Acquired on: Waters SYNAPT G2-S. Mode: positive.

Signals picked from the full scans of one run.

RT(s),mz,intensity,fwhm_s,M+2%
80,174.089,1.9e2,15,-
80,321.130,1.9e2,31,-
80,414.951,1.8e2,15,-
80,116.986,1.7e2,74,-
80,647.928,1.7e2,11,-
81,312.361,4.7e2,18,-
81,169.133,3.0e2,27,-
81,332.822,2.5e2,8,-
81,374.378,2.5e2,11,-
81,161.982,2.2e2,27,-
81,342.014,2.1e2,14,-
83,335.338,4.7e2,12,-
83,111.092,4.3e2,6,-
83,294.926,3.6e2,25,-
83,418.239,3.3e2,9,-
83,801.228,2.9e2,9,-
83,332.946,2.7e2,9,-
83,217.104,2.6e2,62,-
83,367.410,2.5e2,6,-
83,332.964,2.0e2,9,-
83,415.028,1.9e2,10,-
83,659.480,1.8e2,13,-
83,148.087,1.6e2,7,-
84,429.086,2.8e2,22,-
84,294.929,2.2e2,12,-
84,360.335,2.1e2,14,-
84,346.309,2.0e2,21,-
84,286.308,1.8e2,10,-
84,214.250,1.6e2,7,-
85,361.061,2.7e2,4,-
85,523.599,2.1e2,29,-
85,333.004,1.7e2,9,-
86,601.433,2.5e2,9,-
86,332.932,2.1e2,9,-
86,804.238,2.0e2,9,-
86,531.532,1.6e2,10,-
86,332.406,1.5e2,10,-
87,348.323,3.3e2,16,-
88,519.136,1.8e2,23,-
88,681.989,1.5e2,6,-
89,282.050,2.9e2,78,-
89,371.058,2.2e2,6,-
90,144.031,1.9e2,37,-
90,361.020,1.6e2,17,-
91,376.355,4.3e2,27,-
91,708.136,2.8e2,14,-
91,635.410,2.3e2,3,-
91,374.374,2.1e2,13,-
91,417.032,1.8e2,17,-
91,837.215,1.7e2,7,-
91,577.365,1.6e2,11,-
92,801.252,3.8e2,10,-
92,332.940,2.1e2,23,-
92,125.025,1.9e2,52,-
92,333.035,1.6e2,13,-
92,333.058,1.5e2,8,-
93,207.031,2.4e2,45,-
93,283.046,2.0e2,18,-
93,723.462,1.6e2,6,-
94,363.369,4.2e2,15,-
94,102.968,4.1e2,10,-
94,332.974,2.2e2,16,-
94,392.905,1.6e2,12,-
94,332.919,1.5e2,10,-
95,802.232,3.0e2,15,-
95,209.151,2.0e2,14,-
95,539.165,1.8e2,16,-
96,214.251,1.5e2,13,-
97,783.135,3.3e2,14,-
97,436.939,1.8e2,17,-
99,689.194,3.1e2,9,-
99,659.478,2.7e2,23,-
99,242.283,2.6e2,17,-
99,332.353,2.1e2,8,-
99,144.927,2.1e2,77,-
99,257.966,2.0e2,5,-
99,165.112,2.0e2,9,-
99,618.338,1.8e2,8,-
100,133.063,4.8e2,11,-
100,631.108,3.1e2,14,-
100,408.361,2.4e2,10,-
100,786.231,2.1e2,10,-
100,332.877,1.8e2,12,-
100,266.999,1.7e2,16,-
101,261.130,2.1e2,8,-
101,297.045,1.6e2,26,-
101,409.362,1.5e2,14,-
102,688.202,4.5e2,8,-
102,332.903,1.7e2,12,-
102,328.353,1.6e2,12,-
104,341.021,2.6e2,9,-
104,501.483,1.6e2,14,-
104,782.128,1.5e2,9,-
105,258.278,3.1e2,47,-
105,187.124,1.9e2,15,-
105,361.023,1.8e2,12,-
105,505.100,1.6e2,8,-
106,356.068,4.4e2,9,-
106,533.341,1.6e2,20,-
107,180.978,2.2e2,14,-
107,403.409,2.2e2,22,-
107,361.070,1.7e2,11,-
107,702.417,1.5e2,9,-
108,474.459,2.8e2,29,-
108,277.103,2.4e2,33,-
108,332.305,2.3e2,17,-
109,348.325,3.5e2,19,-
109,371.064,2.0e2,6,-
109,305.155,1.9e2,9,-
110,528.511,3.7e2,11,-
110,266.997,2.8e2,30,-
110,240.230,2.8e2,29,-
110,415.037,2.7e2,8,-
111,522.598,3.2e2,7,-
111,803.239,3.1e2,18,-
111,368.423,2.6e2,16,-
112,209.173,3.1e2,18,-
112,613.382,1.6e2,13,-
113,363.371,2.7e2,15,-
113,375.211,2.3e2,14,-
115,401.214,4.8e2,19,-
115,142.035,4.7e2,10,-
115,139.914,4.2e2,23,-
115,126.022,2.7e2,8,-
115,418.241,2.6e2,23,-
115,436.940,2.4e2,29,-
115,280.095,2.2e2,24,-
115,142.976,2.0e2,6,-
115,332.956,1.8e2,11,-
115,632.112,1.6e2,33,-
115,174.090,1.5e2,11,-
116,474.465,3.9e2,9,-
116,725.220,2.5e2,22,-
116,326.965,2.2e2,13,-
116,257.969,1.8e2,14,-
116,333.068,1.6e2,14,-
117,420.968,3.7e2,12,-
117,614.177,3.6e2,10,-
117,214.251,3.0e2,19,-
117,221.084,2.4e2,8,-
117,261.129,2.1e2,9,-
117,277.102,1.9e2,18,-
117,356.073,1.7e2,11,-
118,170.128,3.1e2,32,-
118,633.112,2.3e2,8,-
118,786.224,2.0e2,16,-
118,342.018,2.0e2,20,-
118,631.100,2.0e2,15,-
118,373.183,1.5e2,61,-
119,614.173,3.9e2,6,-
119,763.214,3.6e2,19,-
119,709.126,2.7e2,13,-
119,209.152,1.9e2,24,-
119,332.926,1.8e2,17,-
119,240.234,1.6e2,9,-
120,837.228,4.1e2,9,-
120,374.376,2.5e2,3,-
120,332.978,2.1e2,9,-
121,335.339,3.8e2,16,-
121,232.920,1.6e2,12,-
122,836.239,4.5e2,6,-
122,785.226,2.8e2,11,-
122,689.200,2.2e2,37,-
122,149.024,1.6e2,13,-
123,528.509,4.4e2,56,-
123,114.893,3.8e2,20,-
123,430.436,2.5e2,17,-
123,333.011,2.3e2,12,-
123,155.974,1.8e2,28,-
123,332.897,1.8e2,16,-
123,523.595,1.7e2,14,-
124,502.497,2.5e2,10,-
124,489.318,1.9e2,7,-
124,417.030,1.8e2,35,-
124,371.062,1.6e2,8,-
125,181.169,3.7e2,11,-
125,130.158,3.4e2,33,-
125,530.530,2.5e2,11,-
125,191.054,2.0e2,17,-
125,787.222,2.0e2,10,-
126,781.154,3.7e2,14,-
126,129.102,3.1e2,8,-
126,356.064,2.6e2,26,-
126,283.048,1.9e2,14,-
126,332.996,1.6e2,8,-
127,356.071,4.4e2,14,-
127,174.090,2.1e2,17,-
127,332.968,1.6e2,14,-
128,394.440,2.6e2,9,-
128,403.410,2.5e2,8,-
128,408.360,2.4e2,9,-
128,209.200,1.7e2,7,-
128,333.055,1.7e2,24,-
128,803.250,1.7e2,12,-
129,488.511,3.3e2,7,-
129,142.035,3.3e2,32,-
131,422.473,2.9e2,14,-
131,217.104,2.8e2,15,-
131,357.061,2.1e2,11,-
131,367.412,1.6e2,13,-
132,242.284,3.0e2,22,-
132,209.153,2.9e2,7,-
132,267.000,2.7e2,9,-
132,214.954,2.4e2,32,-
132,785.232,2.1e2,9,-
133,389.396,3.6e2,10,-
133,376.930,3.0e2,29,-
133,529.513,2.4e2,21,-
133,787.223,1.9e2,11,-
134,389.393,4.8e2,16,-
134,423.471,2.0e2,8,-
134,429.081,1.9e2,10,-
134,297.046,1.9e2,10,-
135,708.132,2.7e2,10,-
135,231.250,2.2e2,19,-
135,327.383,2.1e2,15,-
136,781.128,3.7e2,9,-
136,614.178,3.3e2,15,-
136,537.167,2.6e2,12,-
136,360.386,1.6e2,10,-
137,502.495,2.6e2,10,-
137,144.101,1.7e2,20,-
137,430.440,1.7e2,15,-
138,659.975,1.8e2,7,-
138,321.131,1.7e2,19,-
138,377.358,1.5e2,9,-
139,503.105,3.6e2,9,-
139,615.402,2.8e2,11,-
139,342.014,1.9e2,27,-
139,332.945,1.7e2,32,-
140,217.102,2.6e2,12,-
140,459.308,2.0e2,11,-
141,500.478,3.9e2,59,-
141,423.199,3.8e2,7,-
141,430.434,1.9e2,10,-
142,440.172,2.2e2,12,-
144,356.068,3.6e2,21,-
144,523.596,2.1e2,13,-
144,158.995,1.8e2,12,-
145,531.532,2.0e2,14,-
146,430.437,2.1e2,20,-
146,763.203,1.9e2,14,-
146,278.958,1.8e2,14,-
147,429.085,3.0e2,28,-
147,209.172,2.4e2,11,-
147,543.563,1.7e2,15,-
147,618.348,1.6e2,8,-
148,408.360,2.8e2,26,-
148,681.489,2.0e2,29,-
149,460.474,4.2e2,18,-
149,570.598,3.9e2,17,-
149,365.153,2.4e2,11,-
149,165.112,2.2e2,29,-
149,242.281,2.2e2,11,-
149,375.211,2.1e2,18,-
149,143.033,1.6e2,10,-
149,361.158,1.5e2,6,-
150,688.202,4.4e2,8,-
150,504.104,1.7e2,23,-
150,332.888,1.6e2,12,-
150,837.244,1.6e2,12,-
151,363.371,3.8e2,26,-
151,416.034,3.4e2,12,-
151,376.928,3.2e2,14,-
151,306.302,2.3e2,15,-
151,266.999,2.3e2,7,-
151,531.526,1.8e2,11,-
151,681.992,1.8e2,7,-
151,423.471,1.7e2,8,-
151,332.897,1.5e2,13,-
152,783.143,2.9e2,18,-
152,394.436,2.7e2,10,-
152,616.402,2.2e2,28,-
152,725.225,1.9e2,12,-
152,305.157,1.6e2,14,-
153,785.227,3.8e2,9,-
153,542.564,3.0e2,22,-
153,321.127,2.9e2,8,-
153,333.004,2.3e2,9,-
154,836.213,2.7e2,6,-
154,787.223,2.0e2,26,-
156,371.061,1.6e2,7,-
156,286.307,1.5e2,20,-
157,552.632,3.7e2,8,-
157,418.242,3.6e2,8,-
157,409.181,2.5e2,19,-
157,199.179,2.2e2,39,-
158,169.133,3.7e2,30,-
158,266.995,2.2e2,9,-
158,237.230,1.6e2,13,-
158,429.237,1.5e2,13,-
158,452.915,1.5e2,11,-
159,333.066,1.5e2,6,-
159,453.208,1.5e2,31,-
160,802.228,2.2e2,10,-
160,357.068,1.8e2,12,-
160,283.047,1.7e2,28,-
161,261.130,2.6e2,12,-
161,786.228,2.1e2,41,-
161,345.152,1.6e2,14,-
161,195.185,1.6e2,9,-
162,332.353,2.5e2,13,-
162,474.458,2.1e2,13,-
162,214.251,1.9e2,19,-
163,705.115,3.2e2,12,-
163,394.439,2.6e2,28,-
163,180.977,2.6e2,16,-
163,571.597,2.3e2,21,-
164,133.063,4.9e2,7,-
164,402.411,2.9e2,7,-
164,472.447,2.8e2,37,-
164,312.361,2.6e2,11,-
164,332.959,2.2e2,19,-
164,429.088,1.6e2,6,-
165,366.407,4.6e2,24,-
165,376.355,3.8e2,5,-
165,240.227,2.8e2,15,-
165,142.034,2.6e2,27,-
165,663.450,2.3e2,12,-
165,689.192,2.0e2,29,-
165,125.025,1.7e2,26,-
166,837.231,3.4e2,13,-
166,266.995,1.8e2,5,-
168,360.333,2.5e2,22,-
168,417.029,2.1e2,14,-
168,637.300,2.0e2,33,-
168,209.172,1.7e2,9,-
169,277.102,2.3e2,23,-
169,725.223,2.3e2,9,-
169,282.049,1.9e2,42,-
169,357.063,1.7e2,10,-
169,231.249,1.6e2,17,-
169,547.354,1.6e2,14,-
170,280.094,1.8e2,29,-
171,460.476,3.8e2,8,-
171,613.181,3.4e2,13,-
171,321.128,1.9e2,32,-
172,615.391,4.2e2,6,-
172,368.422,3.0e2,9,-
173,803.239,2.6e2,24,-
173,327.379,2.1e2,8,-
174,522.593,4.2e2,18,-
174,802.246,4.1e2,9,-
174,144.101,2.7e2,7,-
175,707.116,2.6e2,17,-
175,542.565,1.8e2,13,-
176,800.233,4.1e2,6,-
176,363.368,2.1e2,11,-
176,440.177,2.1e2,10,-
176,332.948,1.6e2,12,-
176,423.473,1.5e2,11,-
177,365.152,2.3e2,17,-
177,803.248,2.0e2,12,-
177,518.946,1.8e2,11,-
177,497.232,1.6e2,21,-
178,403.409,2.1e2,16,-
180,209.152,2.4e2,44,-
180,327.381,2.1e2,16,-
181,394.435,2.0e2,8,-
181,178.133,1.7e2,10,-
181,312.359,1.7e2,11,-
181,709.124,1.6e2,11,-
182,418.239,2.4e2,18,-
182,342.015,1.8e2,22,-
182,213.112,1.7e2,10,-
182,130.159,1.5e2,11,-
183,181.166,2.2e2,11,-
183,503.108,1.8e2,12,-
183,116.985,1.6e2,27,-
184,763.214,3.0e2,28,-
184,537.161,2.7e2,52,-
184,538.157,2.0e2,19,-
184,112.112,1.7e2,10,-
184,202.968,1.5e2,14,-
185,488.509,2.9e2,51,-
185,837.189,1.7e2,5,-
186,171.148,4.5e2,24,-
186,357.066,2.7e2,21,-
186,332.352,2.1e2,25,-
186,280.096,2.0e2,11,-
187,706.118,2.9e2,10,-
187,332.305,2.3e2,28,-
187,392.903,2.1e2,13,-
188,212.236,4.8e2,56,-
188,375.212,2.0e2,28,-
188,332.990,1.8e2,6,-
188,360.384,1.7e2,12,-
189,429.085,2.8e2,8,-
189,126.022,2.1e2,27,-
189,346.308,2.0e2,8,-
189,363.372,1.8e2,8,-
190,226.179,3.5e2,54,-
190,258.274,2.3e2,7,-
190,531.525,2.2e2,9,-
190,148.086,2.1e2,4,-
190,616.397,1.7e2,15,-
191,570.592,4.8e2,20,-
191,306.305,3.4e2,39,-
191,788.228,2.1e2,16,-
191,214.252,1.7e2,25,-
